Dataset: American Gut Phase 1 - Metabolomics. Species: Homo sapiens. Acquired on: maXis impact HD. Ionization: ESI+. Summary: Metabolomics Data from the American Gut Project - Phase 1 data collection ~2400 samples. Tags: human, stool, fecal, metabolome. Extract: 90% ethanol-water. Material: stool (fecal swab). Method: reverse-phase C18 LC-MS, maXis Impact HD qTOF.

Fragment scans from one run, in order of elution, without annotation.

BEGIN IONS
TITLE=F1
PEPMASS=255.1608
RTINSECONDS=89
125.072 4
126.072 3
167.118 10
194.128 11
195.114 100
196.114 12
197.121 3
214.973 3
217.978 3
255.165 34
END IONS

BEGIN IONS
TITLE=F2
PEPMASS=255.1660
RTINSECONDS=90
88.051 4
125.071 10
167.119 10
194.128 11
195.075 5
195.113 100
196.117 25
197.119 4
237.137 5
255.165 28
END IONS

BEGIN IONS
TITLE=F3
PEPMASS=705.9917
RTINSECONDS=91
86.097 10
280.009 9
329.966 7
373.945 10
397.044 10
602.034 22
603.027 10
621.413 7
644.012 100
645.018 14
END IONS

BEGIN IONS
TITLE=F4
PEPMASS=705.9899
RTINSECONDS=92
86.094 25
468.711 12
518.005 14
582.002 17
602.035 26
644.009 100
645.023 44
645.373 9
646.019 8
705.985 68
END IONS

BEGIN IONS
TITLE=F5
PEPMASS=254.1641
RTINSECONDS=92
82.065 3
125.071 11
167.117 11
168.131 3
193.124 4
194.131 10
195.113 93
196.118 6
237.138 9
254.161 100
END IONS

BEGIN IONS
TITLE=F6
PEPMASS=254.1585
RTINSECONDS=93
125.070 3
150.971 1
154.075 1
167.118 5
194.127 5
195.112 44
196.114 6
234.954 1
237.134 2
254.161 100
END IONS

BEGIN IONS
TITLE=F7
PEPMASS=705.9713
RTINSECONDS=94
86.097 18
88.112 8
500.014 8
582.052 12
602.025 14
622.025 11
644.013 100
644.971 8
645.009 8
705.977 51
END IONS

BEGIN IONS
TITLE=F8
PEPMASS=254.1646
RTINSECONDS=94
125.072 9
151.096 2
167.118 12
168.120 2
177.036 2
194.132 2
195.113 51
196.116 19
237.130 3
254.161 100
END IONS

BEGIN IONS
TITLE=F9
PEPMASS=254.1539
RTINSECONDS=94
125.071 14
167.118 29
171.985 3
194.092 4
194.127 4
195.114 100
195.901 3
196.059 2
196.122 7
237.147 5
END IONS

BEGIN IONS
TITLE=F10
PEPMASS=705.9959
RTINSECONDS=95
80.947 7
83.020 6
404.086 11
519.999 7
582.015 9
602.029 8
626.033 7
643.959 12
644.014 100
645.006 16
END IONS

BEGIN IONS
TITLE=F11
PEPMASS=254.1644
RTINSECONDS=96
125.069 9
126.045 2
167.118 8
194.129 3
195.114 72
196.117 6
234.959 3
237.141 2
237.218 2
254.162 100
END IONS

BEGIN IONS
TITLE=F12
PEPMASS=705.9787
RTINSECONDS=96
182.967 9
320.973 6
349.037 6
579.954 7
602.024 11
644.010 100
645.007 18
646.015 9
686.161 8
705.969 11
END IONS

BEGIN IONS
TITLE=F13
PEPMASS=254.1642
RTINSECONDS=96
122.097 3
125.072 4
138.050 2
167.121 9
194.129 6
195.113 82
196.116 9
197.121 2
198.988 2
254.161 100
END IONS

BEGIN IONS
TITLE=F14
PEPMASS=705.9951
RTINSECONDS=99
412.984 10
426.195 8
433.520 9
451.403 11
476.487 9
477.342 9
504.750 9
602.022 23
644.006 100
645.018 35
END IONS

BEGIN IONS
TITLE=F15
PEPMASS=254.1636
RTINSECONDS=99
125.072 12
154.070 2
164.850 1
167.118 16
168.123 3
194.131 7
195.114 100
196.116 9
220.080 1
254.162 99
END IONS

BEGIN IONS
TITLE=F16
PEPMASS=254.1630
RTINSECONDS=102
122.097 2
125.070 8
154.069 3
167.120 13
168.121 3
194.131 7
195.114 93
196.112 4
237.139 5
254.161 100
END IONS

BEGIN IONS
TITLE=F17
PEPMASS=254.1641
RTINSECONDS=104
125.071 4
167.118 13
183.919 1
194.127 5
195.067 2
195.113 64
196.115 8
237.142 2
237.229 1
254.161 100
END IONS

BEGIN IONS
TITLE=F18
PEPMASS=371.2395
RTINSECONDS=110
118.088 89
119.085 15
151.154 11
165.132 11
195.116 28
254.163 100
255.164 13
317.899 10
353.133 13
371.237 48
END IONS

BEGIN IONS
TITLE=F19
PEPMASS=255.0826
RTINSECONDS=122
125.073 9
166.132 4
167.118 20
194.129 5
195.114 100
196.117 18
231.012 5
239.148 5
251.881 4
255.085 16
END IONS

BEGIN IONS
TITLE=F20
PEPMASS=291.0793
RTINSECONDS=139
86.061 4
86.098 2
132.063 2
176.088 2
177.044 3
195.054 2
231.087 11
233.091 3
254.100 2
289.089 100
END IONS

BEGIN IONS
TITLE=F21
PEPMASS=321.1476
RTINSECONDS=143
107.052 3
157.084 3
221.113 3
244.045 3
264.770 5
283.063 3
303.144 31
304.148 3
319.144 15
321.152 100
END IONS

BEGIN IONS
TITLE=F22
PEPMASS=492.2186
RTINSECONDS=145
110.071 4
122.071 4
124.091 5
179.113 5
212.104 7
250.135 6
318.073 5
434.235 4
446.216 24
492.217 100
END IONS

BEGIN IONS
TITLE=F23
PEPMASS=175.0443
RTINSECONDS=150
86.977 3
114.973 2
120.025 2
122.046 2
126.044 6
132.045 3
133.035 8
146.042 29
155.046 18
175.044 100
END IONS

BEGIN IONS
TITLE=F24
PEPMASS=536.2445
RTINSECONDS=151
103.040 4
110.070 3
122.072 4
168.081 3
194.097 3
444.239 2
490.238 16
491.242 3
533.186 2
536.247 100
END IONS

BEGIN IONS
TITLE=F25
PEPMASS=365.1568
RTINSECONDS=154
137.093 1
161.071 1
251.085 1
275.020 1
277.092 1
305.156 3
333.032 1
347.168 1
363.163 14
365.156 100
END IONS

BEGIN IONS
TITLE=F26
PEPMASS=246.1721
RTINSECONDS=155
85.029 40
142.083 4
154.097 4
178.974 3
187.095 16
206.975 5
220.150 3
231.029 3
240.996 3
246.170 100
END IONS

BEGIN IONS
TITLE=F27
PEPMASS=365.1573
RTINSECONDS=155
305.157 9
306.160 2
363.163 100
365.160 18
END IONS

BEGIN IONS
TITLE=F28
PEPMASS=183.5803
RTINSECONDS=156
117.038 8
139.052 53
140.052 5
141.960 17
146.019 5
148.059 12
159.970 8
161.066 100
163.030 25
181.036 10
END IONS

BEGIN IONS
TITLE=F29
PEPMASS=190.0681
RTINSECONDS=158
113.037 5
126.045 9
135.057 7
139.052 20
145.017 10
152.058 8
161.065 64
164.029 8
167.976 7
190.067 100
END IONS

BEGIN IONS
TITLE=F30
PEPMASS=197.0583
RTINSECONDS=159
121.028 2
126.044 3
130.053 2
139.052 8
142.025 3
146.042 8
155.046 8
159.050 2
168.055 45
197.058 100
END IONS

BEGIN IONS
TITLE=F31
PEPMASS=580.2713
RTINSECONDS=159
281.133 3
299.111 3
324.086 3
328.150 3
385.212 5
407.143 4
516.258 3
522.270 3
534.277 11
580.271 100
END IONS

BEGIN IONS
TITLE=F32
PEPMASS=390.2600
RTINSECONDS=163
89.060 34
133.086 39
177.112 20
205.092 5
221.138 5
327.202 4
371.228 100
372.232 23
373.233 4
388.255 15
END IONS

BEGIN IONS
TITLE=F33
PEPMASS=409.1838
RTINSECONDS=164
349.184 14
350.187 2
407.189 100
409.187 10
END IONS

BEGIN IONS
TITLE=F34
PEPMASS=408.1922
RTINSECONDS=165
349.183 47
350.186 10
408.193 100
END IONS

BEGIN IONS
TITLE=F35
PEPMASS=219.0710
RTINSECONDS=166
126.045 7
139.053 10
146.042 9
155.046 7
159.049 8
161.066 16
168.054 31
181.064 9
190.067 40
219.071 100
END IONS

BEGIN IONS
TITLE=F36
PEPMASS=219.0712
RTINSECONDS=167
139.053 13
146.042 9
148.058 8
155.046 10
161.067 18
168.054 25
177.044 8
181.062 12
190.068 40
219.071 100
END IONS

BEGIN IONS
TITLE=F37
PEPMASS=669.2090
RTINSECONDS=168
103.041 15
133.087 7
156.012 57
158.012 12
191.095 8
271.033 100
272.035 13
273.031 7
399.186 69
400.195 11
END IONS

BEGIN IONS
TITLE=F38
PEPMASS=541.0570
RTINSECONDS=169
116.028 4
156.011 48
157.019 3
158.010 4
189.043 2
227.104 5
271.032 100
272.034 14
273.022 3
479.243 4
END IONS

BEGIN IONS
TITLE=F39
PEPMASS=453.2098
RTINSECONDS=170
184.003 1
200.032 1
250.881 1
275.074 1
277.102 1
393.210 7
404.046 1
448.072 1
451.216 24
453.210 100
END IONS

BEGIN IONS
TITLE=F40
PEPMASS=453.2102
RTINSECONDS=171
393.209 11
394.214 3
451.215 100
453.212 19
END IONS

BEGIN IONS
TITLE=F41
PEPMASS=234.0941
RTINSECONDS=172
126.046 10
139.052 7
148.055 6
159.049 8
161.065 24
168.052 12
174.073 14
183.078 17
205.090 20
234.094 100
END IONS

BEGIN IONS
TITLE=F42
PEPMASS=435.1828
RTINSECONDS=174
89.061 2
133.087 5
134.094 2
177.112 5
363.165 2
364.162 2
377.177 8
415.255 9
416.255 9
435.185 100
END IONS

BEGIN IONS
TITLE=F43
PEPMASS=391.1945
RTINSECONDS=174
117.066 2
173.077 2
178.123 1
207.073 1
214.982 2
255.970 2
259.021 2
347.051 2
389.186 2
391.194 100
END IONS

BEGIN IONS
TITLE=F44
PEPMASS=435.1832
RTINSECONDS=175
89.063 5
133.086 7
156.083 3
200.089 3
377.178 17
415.241 3
416.258 15
417.259 6
433.286 5
435.184 100
END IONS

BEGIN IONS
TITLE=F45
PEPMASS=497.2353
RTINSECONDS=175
222.987 1
249.116 2
254.772 1
259.012 1
433.047 1
451.056 1
477.067 2
495.088 1
495.242 2
497.237 100
END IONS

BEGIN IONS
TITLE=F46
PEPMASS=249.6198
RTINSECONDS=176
145.017 19
161.065 25
163.026 30
183.079 32
189.043 28
205.091 41
207.055 31
218.100 12
227.106 100
233.071 48
END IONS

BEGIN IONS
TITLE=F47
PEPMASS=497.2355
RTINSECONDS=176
388.143 1
437.237 10
452.136 1
495.241 82
497.235 100
END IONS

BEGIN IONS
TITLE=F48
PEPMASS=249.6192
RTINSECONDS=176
139.053 7
145.018 18
161.065 21
163.028 18
183.079 21
189.045 28
205.090 24
207.054 40
227.104 100
233.071 14
END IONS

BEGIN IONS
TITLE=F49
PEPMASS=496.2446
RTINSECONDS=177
437.236 63
438.240 11
439.241 4
496.245 100
END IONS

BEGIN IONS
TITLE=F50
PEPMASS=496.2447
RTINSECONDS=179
437.236 49
438.238 12
496.246 100
END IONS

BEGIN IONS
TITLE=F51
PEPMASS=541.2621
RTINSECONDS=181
135.051 1
159.120 1
177.113 1
251.087 1
262.013 1
305.136 1
384.041 1
438.110 1
539.273 3
541.261 100
END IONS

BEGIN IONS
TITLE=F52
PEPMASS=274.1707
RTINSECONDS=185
80.055 28
89.060 69
102.066 12
124.083 41
133.085 100
134.087 12
146.093 26
155.097 20
164.105 24
177.118 14
END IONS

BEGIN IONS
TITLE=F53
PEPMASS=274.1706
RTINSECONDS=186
80.054 30
89.059 85
102.001 18
102.068 38
112.927 18
124.078 27
133.087 100
155.095 37
177.110 45
274.173 52
END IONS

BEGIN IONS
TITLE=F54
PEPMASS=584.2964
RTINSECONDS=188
525.290 48
526.291 17
584.296 100
END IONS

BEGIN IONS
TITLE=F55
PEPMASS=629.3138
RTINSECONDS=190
315.156 2
569.313 12
570.321 5
627.320 100
629.316 65
END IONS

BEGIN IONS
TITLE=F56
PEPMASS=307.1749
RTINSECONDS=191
89.059 100
133.085 90
144.077 39
159.051 31
190.067 31
193.067 34
203.075 51
247.104 33
251.077 36
305.152 36
END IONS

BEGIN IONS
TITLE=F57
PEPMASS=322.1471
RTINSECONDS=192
137.037 8
146.041 7
147.039 8
159.051 12
161.067 8
181.060 8
207.055 8
247.101 8
249.119 8
322.147 100
END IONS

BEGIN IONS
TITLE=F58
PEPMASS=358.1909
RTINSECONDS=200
87.042 17
89.060 100
103.040 27
133.088 36
144.074 28
166.092 28
173.081 31
177.109 29
235.114 23
315.158 15
END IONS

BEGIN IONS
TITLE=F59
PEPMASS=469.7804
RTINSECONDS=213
89.060 100
133.086 80
144.079 54
166.090 50
177.110 61
188.103 52
210.116 48
232.131 28
461.268 48
461.771 57
END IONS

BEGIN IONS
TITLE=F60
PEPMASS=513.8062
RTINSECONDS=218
89.060 83
133.085 100
144.079 31
166.092 31
177.111 63
188.104 44
210.118 24
505.295 70
505.797 36
513.800 26
END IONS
